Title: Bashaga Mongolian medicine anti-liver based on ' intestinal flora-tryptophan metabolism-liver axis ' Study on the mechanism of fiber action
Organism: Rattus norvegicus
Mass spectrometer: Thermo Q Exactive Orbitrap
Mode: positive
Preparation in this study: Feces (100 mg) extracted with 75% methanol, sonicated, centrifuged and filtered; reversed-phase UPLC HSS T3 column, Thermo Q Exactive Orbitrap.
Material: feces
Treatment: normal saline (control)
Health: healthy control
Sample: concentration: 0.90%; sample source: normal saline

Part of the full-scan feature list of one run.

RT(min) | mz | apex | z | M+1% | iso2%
11.85 | 126.0665 | 3.0e5 | - | - | -
11.85 | 622.5041 | 3.0e5 | - | - | -
11.85 | 443.2964 | 2.9e5 | - | - | -
11.85 | 693.4755 | 2.7e5 | - | - | -
11.85 | 641.4388 | 2.6e5 | - | - | -
11.85 | 661.5000 | 2.6e5 | - | - | -
11.85 | 587.4284 | 2.6e5 | - | - | -
11.85 | 556.3120 | 2.6e5 | - | - | -
11.85 | 137.0252 | 2.6e5 | - | - | -
11.85 | 650.5347 | 2.3e5 | - | - | -
11.85 | 270.3306 | 2.1e5 | - | - | -
11.85 | 473.3089 | 2.1e5 | - | - | -
11.85 | 821.6011 | 1.8e5 | - | - | -
11.85 | 685.2038 | 1.7e5 | - | - | -
11.85 | 620.5250 | 1.7e5 | - | - | -
11.89 | 649.5016 | 1.0e6 | - | - | -
11.89 | 110.5222 | 8.2e5 | - | - | -
11.89 | 112.5201 | 7.6e5 | - | - | -
11.89 | 399.3262 | 7.0e5 | - | - | -
11.89 | 132.0354 | 6.9e5 | - | - | -
11.89 | 189.1641 | 6.0e5 | - | - | -
11.89 | 600.3590 | 5.4e5 | - | - | -
11.89 | 610.1845 | 5.3e5 | - | - | -
11.89 | 636.5198 | 4.9e5 | - | - | -
11.89 | 689.4008 | 4.6e5 | - | - | -
11.89 | 573.4128 | 4.5e5 | - | - | -
11.89 | 625.4442 | 4.2e5 | - | - | -
11.89 | 468.3539 | 3.9e5 | - | - | -
11.89 | 498.2703 | 3.6e5 | - | - | -
11.89 | 235.1331 | 3.5e5 | - | - | -
11.89 | 174.1280 | 3.3e5 | - | - | -
11.89 | 655.4546 | 3.1e5 | - | - | -
11.89 | 307.2271 | 3.0e5 | - | - | -
11.89 | 571.4725 | 2.4e5 | - | - | -
11.89 | 659.3534 | 1.9e5 | - | - | -
11.89 | 716.3689 | 1.3e5 | - | - | -
11.92 | 256.2637 | 1.0e6 | - | - | -
11.92 | 638.5355 | 5.2e5 | 1 | 47 | -
11.92 | 203.1799 | 4.1e5 | - | - | -
11.92 | 163.1483 | 3.9e5 | - | - | -
11.92 | 123.1172 | 3.9e5 | - | - | -
11.92 | 679.5094 | 3.9e5 | 1 | 68 | -
11.92 | 129.1470 | 3.5e5 | - | - | -
11.92 | 670.3645 | 3.1e5 | - | - | -
11.92 | 109.1017 | 3.0e5 | - | - | -
11.92 | 219.2110 | 2.9e5 | - | - | -
11.92 | 259.2424 | 2.9e5 | - | - | -
11.92 | 660.4882 | 2.6e5 | - | - | -
11.92 | 485.2494 | 1.9e5 | - | - | -
11.92 | 200.2668 | 1.9e5 | - | - | -
11.96 | 425.3419 | 1.9e6 | 1 | 41 | -
11.96 | 419.3521 | 1.1e6 | - | - | -
11.96 | 653.5328 | 1.0e6 | 1 | 45 | -
11.96 | 641.4761 | 8.8e5 | - | - | -
11.96 | 411.3264 | 8.6e5 | - | - | -
11.96 | 555.4046 | 8.4e5 | 1 | 43 | -
11.96 | 148.9936 | 7.9e5 | - | - | -
11.96 | 423.3239 | 7.7e5 | - | - | -
11.96 | 393.3520 | 7.4e5 | - | - | -
11.96 | 488.4470 | 6.6e5 | - | - | -
11.96 | 149.1327 | 6.4e5 | - | - | -
11.96 | 177.1640 | 5.8e5 | - | - | -
11.96 | 135.1171 | 5.5e5 | - | - | -
11.96 | 601.4431 | 4.8e5 | - | - | -
11.96 | 383.3311 | 4.7e5 | - | - | -
11.96 | 856.3593 | 4.4e5 | - | - | -
11.96 | 205.1954 | 4.1e5 | - | - | -
11.96 | 245.2264 | 3.7e5 | - | - | -
11.96 | 121.1015 | 3.6e5 | - | - | -
11.96 | 191.1795 | 3.4e5 | - | - | -
11.96 | 231.2112 | 3.4e5 | - | - | -
11.96 | 603.3648 | 2.8e5 | - | - | -
11.96 | 241.1047 | 2.4e5 | - | - | -
11.96 | 137.1327 | 2.4e5 | - | - | -
11.96 | 612.1818 | 2.4e5 | - | - | -
11.96 | 295.2269 | 2.4e5 | - | - | -
11.96 | 301.2890 | 2.0e5 | - | - | -
11.96 | 228.2327 | 1.9e5 | - | - | -
11.96 | 382.1865 | 1.3e5 | - | - | -
11.99 | 431.3522 | 4.3e5 | - | - | -
11.99 | 111.0167 | 1.6e5 | - | - | -
12.03 | 629.4754 | 1.7e6 | 1 | 35 | -
12.03 | 537.3959 | 1.4e6 | 1 | 31 | -
12.03 | 589.4829 | 1.2e6 | 1 | 37 | 21
12.03 | 130.1540 | 9.8e5 | - | - | -
12.03 | 587.4670 | 8.4e5 | - | - | -
12.03 | 611.4645 | 7.9e5 | 1 | 36 | -
12.03 | 170.0966 | 7.7e5 | - | - | -
12.03 | 557.4123 | 7.2e5 | - | - | -
12.03 | 447.8775 | 5.5e5 | - | - | -
12.03 | 648.4888 | 5.0e5 | - | - | -
12.03 | 423.3624 | 4.2e5 | - | - | -
12.03 | 409.3836 | 3.9e5 | - | - | -
12.03 | 652.5149 | 3.8e5 | - | - | -
12.03 | 424.3638 | 3.8e5 | - | - | -
12.03 | 652.5520 | 2.6e5 | - | - | -
12.03 | 855.6220 | 2.5e5 | - | - | -
12.03 | 856.6106 | 2.4e5 | - | - | -
12.03 | 798.3166 | 2.3e5 | - | - | -
12.03 | 666.5656 | 2.3e5 | - | - | -
12.03 | 452.3954 | 2.1e5 | - | - | -
12.03 | 514.3227 | 2.1e5 | - | - | -
12.03 | 774.4119 | 1.9e5 | - | - | -
12.03 | 515.4135 | 1.8e5 | - | - | -
12.03 | 797.0793 | 1.7e5 | - | - | -
12.03 | 130.1695 | 1.7e5 | - | - | -
12.03 | 295.9756 | 1.5e5 | - | - | -
12.07 | 200.2280 | 2.0e6 | - | - | -
12.07 | 172.1698 | 4.6e5 | - | - | -
12.07 | 142.9869 | 4.4e5 | - | - | -
12.07 | 360.2278 | 2.5e5 | - | - | -
12.07 | 410.3120 | 2.3e5 | - | - | -
12.07 | 232.9799 | 2.3e5 | - | - | -
12.07 | 426.2336 | 2.3e5 | - | - | -
12.07 | 422.2751 | 2.1e5 | - | - | -
12.10 | 192.9446 | 9.8e5 | - | - | -
12.10 | 553.3903 | 4.9e5 | - | - | -
12.10 | 317.9575 | 3.9e5 | - | - | -
12.10 | 185.0078 | 3.2e5 | - | - | -
12.10 | 646.4154 | 3.0e5 | - | - | -
12.10 | 417.2439 | 2.4e5 | - | - | -
12.10 | 243.2111 | 1.7e5 | - | - | -
12.10 | 623.4648 | 1.7e5 | - | - | -
12.10 | 132.1021 | 1.4e5 | - | - | -
12.14 | 605.4222 | 5.6e5 | - | - | -
12.14 | 657.4704 | 4.9e5 | - | - | -
12.14 | 854.1337 | 4.1e5 | - | - | -
12.14 | 668.4880 | 2.4e5 | - | - | -
12.14 | 463.4667 | 2.2e5 | - | - | -
12.14 | 202.2381 | 1.6e5 | - | - | -
12.17 | 447.2874 | 1.2e6 | - | - | -
12.17 | 425.3055 | 1.0e6 | - | - | -
12.17 | 397.3469 | 3.4e5 | - | - | -
12.17 | 121.0653 | 1.7e5 | - | - | -
12.17 | 563.3408 | 1.6e5 | - | - | -
12.21 | 409.3472 | 7.8e5 | - | - | -
12.21 | 182.0180 | 3.6e5 | - | - | -
12.21 | 589.4274 | 1.9e5 | - | - | -
12.21 | 235.1696 | 1.5e5 | - | - | -
12.25 | 362.8998 | 1.0e6 | - | - | -
12.25 | 243.0025 | 8.7e5 | - | - | -
12.25 | 121.0237 | 5.2e5 | - | - | -
12.25 | 228.0077 | 4.8e5 | - | - | -
12.25 | 855.1209 | 4.5e5 | - | - | -
12.25 | 142.9913 | 4.1e5 | - | - | -
12.25 | 188.9789 | 3.3e5 | - | - | -
12.25 | 100.9571 | 2.9e5 | - | - | -
12.25 | 185.9891 | 2.8e5 | - | - | -
12.25 | 359.1677 | 2.4e5 | - | - | -
12.25 | 100.0141 | 1.5e5 | - | - | -
12.28 | 226.0123 | 1.0e6 | - | - | -
12.28 | 110.5222 | 7.8e5 | - | - | -
12.28 | 140.9854 | 2.2e5 | - | - | -
12.28 | 556.3117 | 2.0e5 | - | - | -
12.28 | 181.9495 | 1.9e5 | - | - | -
12.28 | 606.4261 | 1.8e5 | - | - | -
12.28 | 572.3648 | 1.6e5 | - | - | -
12.32 | 112.5201 | 1.2e6 | - | - | -
12.32 | 413.3415 | 7.8e5 | - | - | -
12.32 | 425.3394 | 5.7e5 | - | - | -
12.32 | 906.2586 | 1.7e5 | - | - | -
12.35 | 352.2848 | 2.0e6 | - | - | -
12.35 | 200.2291 | 1.9e6 | - | - | -
12.35 | 263.2371 | 1.7e6 | - | - | -
12.35 | 397.3832 | 1.1e6 | 1 | 39 | -
12.35 | 385.3464 | 8.6e5 | - | - | -
12.35 | 462.4634 | 8.0e5 | - | - | -
12.35 | 439.3185 | 7.3e5 | - | - | -
12.35 | 417.3363 | 4.5e5 | - | - | -
12.35 | 559.5174 | 3.7e5 | - | - | -
12.35 | 585.4272 | 3.0e5 | - | - | -
12.35 | 640.4576 | 2.8e5 | - | - | -
12.35 | 494.8124 | 2.2e5 | - | - | -
12.35 | 655.4541 | 2.2e5 | - | - | -
12.35 | 341.2298 | 2.1e5 | - | - | -
12.35 | 833.4796 | 2.1e5 | - | - | -
12.35 | 211.0105 | 2.1e5 | - | - | -
12.35 | 355.2455 | 2.1e5 | - | - | -
12.35 | 499.3734 | 1.9e5 | - | - | -
12.35 | 299.1468 | 1.9e5 | - | - | -
12.35 | 663.2829 | 1.9e5 | - | - | -
12.39 | 165.9911 | 4.6e5 | - | - | -
12.39 | 467.2056 | 3.6e5 | - | - | -
12.39 | 532.8553 | 3.3e5 | - | - | -
12.39 | 537.5357 | 3.2e5 | - | - | -
12.39 | 392.3846 | 2.6e5 | - | - | -
12.39 | 399.3255 | 2.6e5 | - | - | -
12.39 | 147.9839 | 2.1e5 | - | - | -
12.39 | 128.9509 | 1.6e5 | - | - | -
12.39 | 250.2017 | 1.6e5 | - | - | -
12.42 | 203.9713 | 9.7e5 | - | - | -
12.42 | 130.1543 | 9.5e5 | - | - | -
12.42 | 130.1550 | 5.9e5 | - | - | -
12.42 | 409.3469 | 4.9e5 | - | - | -
12.42 | 244.9980 | 3.8e5 | - | - | -
12.42 | 208.0210 | 3.3e5 | - | - | -
12.42 | 145.9807 | 2.8e5 | - | - | -
12.42 | 158.0966 | 1.7e5 | - | - | -
12.42 | 241.1046 | 1.7e5 | - | - | -
12.46 | 468.3573 | 2.1e6 | 1 | 30 | -
12.46 | 165.0913 | 1.7e6 | - | - | -
12.46 | 553.3900 | 1.7e6 | 1 | 32 | -
12.46 | 120.0259 | 1.5e6 | - | - | -
12.46 | 112.5201 | 1.1e6 | - | - | -
12.46 | 312.3262 | 1.0e6 | - | - | -
12.46 | 401.3417 | 9.8e5 | - | - | -
12.46 | 531.4082 | 8.5e5 | - | - | -
12.46 | 100.5106 | 6.4e5 | - | - | -
12.46 | 628.5509 | 5.7e5 | - | - | -
12.46 | 443.3521 | 4.7e5 | - | - | -
12.46 | 133.0332 | 4.6e5 | - | - | -
12.46 | 109.5221 | 3.5e5 | - | - | -
12.46 | 485.3602 | 3.2e5 | - | - | -
12.46 | 120.5276 | 2.8e5 | - | - | -
12.46 | 108.5180 | 2.7e5 | - | - | -
12.50 | 132.0354 | 9.5e5 | - | - | -
12.50 | 140.0820 | 5.3e5 | - | - | -
12.50 | 122.0716 | 5.1e5 | - | - | -
12.50 | 133.5302 | 5.0e5 | - | - | -
12.50 | 142.9838 | 4.2e5 | - | - | -
12.50 | 110.0718 | 3.8e5 | - | - | -
12.50 | 424.3274 | 2.9e5 | - | - | -
12.50 | 217.1049 | 2.7e5 | - | - | -
12.50 | 111.0166 | 2.3e5 | - | - | -
12.53 | 277.9222 | 1.0e6 | - | - | -
12.53 | 284.9110 | 8.8e5 | - | - | -
12.53 | 584.4215 | 8.3e5 | - | - | -
12.53 | 583.4149 | 4.3e5 | - | - | -
12.53 | 286.9065 | 3.7e5 | - | - | -
12.53 | 423.3254 | 3.7e5 | - | - | -
12.53 | 473.3454 | 2.9e5 | - | - | -
12.53 | 134.5300 | 2.4e5 | - | - | -
12.53 | 101.5093 | 2.3e5 | - | - | -
12.53 | 167.9865 | 2.2e5 | - | - | -
12.53 | 538.5389 | 2.2e5 | - | - | -
12.53 | 560.5207 | 2.0e5 | - | - | -
12.53 | 721.5075 | 1.8e5 | - | - | -
12.53 | 274.2376 | 1.7e5 | - | - | -
12.53 | 617.8318 | 1.7e5 | - | - | -
12.53 | 738.5056 | 1.7e5 | - | - | -
12.57 | 112.0510 | 1.8e6 | - | - | -
12.57 | 139.9147 | 7.5e5 | - | - | -
12.57 | 138.0663 | 4.8e5 | - | - | -
12.57 | 660.4889 | 4.7e5 | - | - | -
12.57 | 149.0823 | 4.4e5 | - | - | -
12.57 | 150.1028 | 3.6e5 | - | - | -
12.57 | 167.0931 | 3.2e5 | - | - | -
12.57 | 233.9713 | 1.8e5 | - | - | -
12.57 | 135.0807 | 1.7e5 | - | - | -
12.57 | 294.2510 | 1.5e5 | - | - | -
12.64 | 685.4945 | 3.5e5 | - | - | -
12.64 | 383.3675 | 2.8e5 | - | - | -
12.64 | 325.9373 | 2.5e5 | - | - | -
12.64 | 619.4913 | 1.3e5 | - | - | -
12.67 | 775.4368 | 1.5e5 | - | - | -
12.67 | 261.1311 | 1.4e5 | - | - | -
12.67 | 617.4755 | 1.3e5 | - | - | -
12.71 | 371.3159 | 1.8e6 | - | - | -
12.71 | 132.0354 | 6.7e5 | - | - | -
12.71 | 429.3734 | 6.3e5 | 1 | 35 | -
12.71 | 797.0790 | 2.5e5 | - | - | -
12.71 | 590.4863 | 2.5e5 | - | - | -
12.71 | 133.0331 | 2.4e5 | - | - | -
12.74 | 397.3470 | 1.7e6 | 1 | 30 | -
12.74 | 663.4537 | 1.4e6 | 1 | 34 | -
12.74 | 685.4351 | 7.5e5 | 1 | 42 | -
12.74 | 439.3188 | 3.6e5 | - | - | -
12.74 | 793.6086 | 3.1e5 | - | - | -
12.74 | 257.2265 | 2.2e5 | - | - | -
12.74 | 530.8125 | 1.6e5 | - | - | -
12.74 | 833.4793 | 1.6e5 | - | - | -
12.74 | 321.2788 | 1.6e5 | - | - | -
12.74 | 130.1474 | 1.3e5 | - | - | -
12.78 | 360.8572 | 3.3e5 | - | - | -
12.82 | 367.3364 | 3.6e5 | - | - | -
12.82 | 445.8347 | 3.4e5 | - | - | -
12.82 | 709.5138 | 2.2e5 | - | - | -
12.85 | 425.3779 | 1.8e6 | 1 | 36 | -
12.85 | 465.3708 | 1.4e6 | 1 | 31 | -
12.85 | 130.1541 | 8.7e5 | - | - | -
12.85 | 567.4205 | 8.2e5 | - | - | -
12.85 | 186.2221 | 4.9e5 | - | - | -
12.85 | 103.9560 | 4.7e5 | - | - | -
12.85 | 260.9319 | 2.9e5 | - | - | -
12.89 | 568.4271 | 1.5e6 | 1 | 40 | -
12.89 | 585.4259 | 2.9e5 | - | - | -
